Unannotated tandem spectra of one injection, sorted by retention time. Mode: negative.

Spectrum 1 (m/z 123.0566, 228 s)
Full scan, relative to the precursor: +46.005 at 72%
<pre>
79.959	100
94.980	12
</pre>

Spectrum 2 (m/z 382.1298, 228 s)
<pre>
43.000	40
72.041	20
74.023	20
85.025	20
107.048	20
115.017	20
116.038	40
129.033	20
130.086	20
159.046	40
180.064	60
185.057	40
222.075	100
319.888	80
319.898	60
320.877	60
363.894	40
382.132	60
</pre>

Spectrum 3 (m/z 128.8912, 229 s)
<pre>
128.893	100
</pre>

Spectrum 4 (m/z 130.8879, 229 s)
<pre>
41.005	67
42.002	100
128.885	33
</pre>

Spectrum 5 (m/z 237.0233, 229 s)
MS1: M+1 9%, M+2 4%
<pre>
42.001	3
43.000	21
58.030	7
93.039	7
102.962	7
102.972	10
107.048	22
115.024	16
116.932	7
119.049	21
120.975	100
163.040	29
164.985	10
174.992	18
175.007	7
180.066	56
218.985	7
219.008	28
</pre>

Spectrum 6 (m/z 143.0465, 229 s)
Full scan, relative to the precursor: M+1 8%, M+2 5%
<pre>
84.947	100
</pre>

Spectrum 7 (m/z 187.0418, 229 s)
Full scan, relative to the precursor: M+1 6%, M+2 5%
<pre>
43.000	12
71.014	3
115.020	100
187.041	10
</pre>

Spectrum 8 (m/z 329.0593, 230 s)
<pre>
79.955	20
92.929	40
94.922	40
108.047	20
112.021	20
115.018	100
123.058	80
163.036	20
167.051	20
169.043	100
172.042	20
180.942	20
186.994	20
257.922	20
</pre>

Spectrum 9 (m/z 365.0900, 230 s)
<pre>
135.026	33
157.028	33
224.063	33
229.054	100
230.048	33
233.033	33
287.094	33
365.090	33
</pre>

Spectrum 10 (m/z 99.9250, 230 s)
<pre>
43.020	67
89.025	100
99.925	33
</pre>

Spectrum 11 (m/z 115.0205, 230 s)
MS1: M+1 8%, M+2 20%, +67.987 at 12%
<pre>
41.001	100
43.002	100
44.996	100
</pre>

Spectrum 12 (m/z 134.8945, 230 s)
<pre>
97.932	3
99.925	100
134.897	26
</pre>

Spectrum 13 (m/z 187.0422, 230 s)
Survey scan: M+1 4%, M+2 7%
<pre>
43.000	12
71.014	2
115.020	100
187.041	9
</pre>

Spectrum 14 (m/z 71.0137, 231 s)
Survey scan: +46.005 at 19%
<pre>
41.006	100
</pre>

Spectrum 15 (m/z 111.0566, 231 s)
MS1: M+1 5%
<pre>
41.999	100
78.957	50
</pre>

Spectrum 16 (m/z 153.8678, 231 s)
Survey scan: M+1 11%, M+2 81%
<pre>
118.896	100
153.868	50
</pre>

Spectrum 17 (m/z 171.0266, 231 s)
<pre>
41.005	16
42.998	8
43.018	41
59.012	8
89.028	100
99.025	8
</pre>

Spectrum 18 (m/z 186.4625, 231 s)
<pre>
43.000	14
71.015	2
114.024	6
115.021	100
</pre>

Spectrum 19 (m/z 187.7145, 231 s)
<pre>
42.999	14
114.023	3
115.021	100
116.022	45
</pre>

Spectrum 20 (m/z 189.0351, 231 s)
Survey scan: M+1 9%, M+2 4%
<pre>
42.001	4
42.035	3
43.001	2
70.027	7
74.023	100
99.057	18
109.044	3
111.058	3
115.023	6
116.027	4
117.025	8
143.048	7
</pre>

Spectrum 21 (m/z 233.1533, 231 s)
<pre>
73.036	4
76.967	4
94.981	4
115.053	4
130.983	15
148.990	100
221.002	4
233.151	27
</pre>

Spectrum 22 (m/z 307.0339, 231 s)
<pre>
89.024	18
94.924	18
111.058	4
115.020	4
128.985	11
130.962	7
140.980	4
143.004	28
143.049	7
155.047	11
189.027	11
200.973	15
212.968	4
214.986	100
217.004	31
217.016	11
232.992	7
248.990	4
</pre>

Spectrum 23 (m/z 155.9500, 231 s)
<pre>
83.936	33
99.925	100
</pre>

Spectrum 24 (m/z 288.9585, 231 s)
<pre>
43.003	60
61.993	20
72.995	40
84.936	20
89.024	60
97.040	60
100.937	60
109.934	20
111.052	20
115.021	60
141.023	40
143.044	20
154.940	40
155.041	40
162.954	20
166.953	20
174.981	40
252.970	100
</pre>

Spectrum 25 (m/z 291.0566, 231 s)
<pre>
89.024	5
100.929	5
113.015	10
115.018	5
116.906	5
127.024	24
128.998	5
171.050	5
183.053	5
184.988	10
185.001	10
185.064	5
192.989	5
199.010	100
201.029	38
</pre>

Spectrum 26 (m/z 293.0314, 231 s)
<pre>
43.022	3
89.024	100
148.994	4
203.024	3
221.015	19
</pre>

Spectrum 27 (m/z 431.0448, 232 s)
<pre>
89.025	70
115.018	28
187.037	100
221.004	28
</pre>

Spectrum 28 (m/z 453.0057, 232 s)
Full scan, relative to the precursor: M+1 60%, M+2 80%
<pre>
92.927	25
155.047	25
186.042	25
187.042	100
187.050	25
216.964	75
218.966	75
226.981	50
246.987	25
262.958	100
282.003	25
302.018	50
325.036	50
371.042	75
417.028	50
453.006	50
</pre>

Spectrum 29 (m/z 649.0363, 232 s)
<pre>
246.978	17
262.958	17
304.936	6
377.026	11
389.043	6
401.030	6
401.049	17
412.992	6
413.021	11
423.032	28
436.989	6
437.027	100
437.060	6
459.002	17
567.075	11
591.255	11
613.046	11
613.070	23
</pre>

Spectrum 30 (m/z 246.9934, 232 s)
<pre>
41.999	10
70.033	20
74.023	84
89.022	56
93.043	5
96.032	10
98.972	5
99.056	48
111.055	83
115.020	10
140.981	5
143.044	59
148.043	5
155.047	100
157.019	5
184.975	20
187.040	20
189.031	15
</pre>

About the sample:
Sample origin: Homo sapiens
Instrument: ABI Sciex 6600 TripleTOF
Strain: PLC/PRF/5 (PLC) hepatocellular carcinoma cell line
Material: Cultured cells
Genotype: circLARP2 knockout
Sample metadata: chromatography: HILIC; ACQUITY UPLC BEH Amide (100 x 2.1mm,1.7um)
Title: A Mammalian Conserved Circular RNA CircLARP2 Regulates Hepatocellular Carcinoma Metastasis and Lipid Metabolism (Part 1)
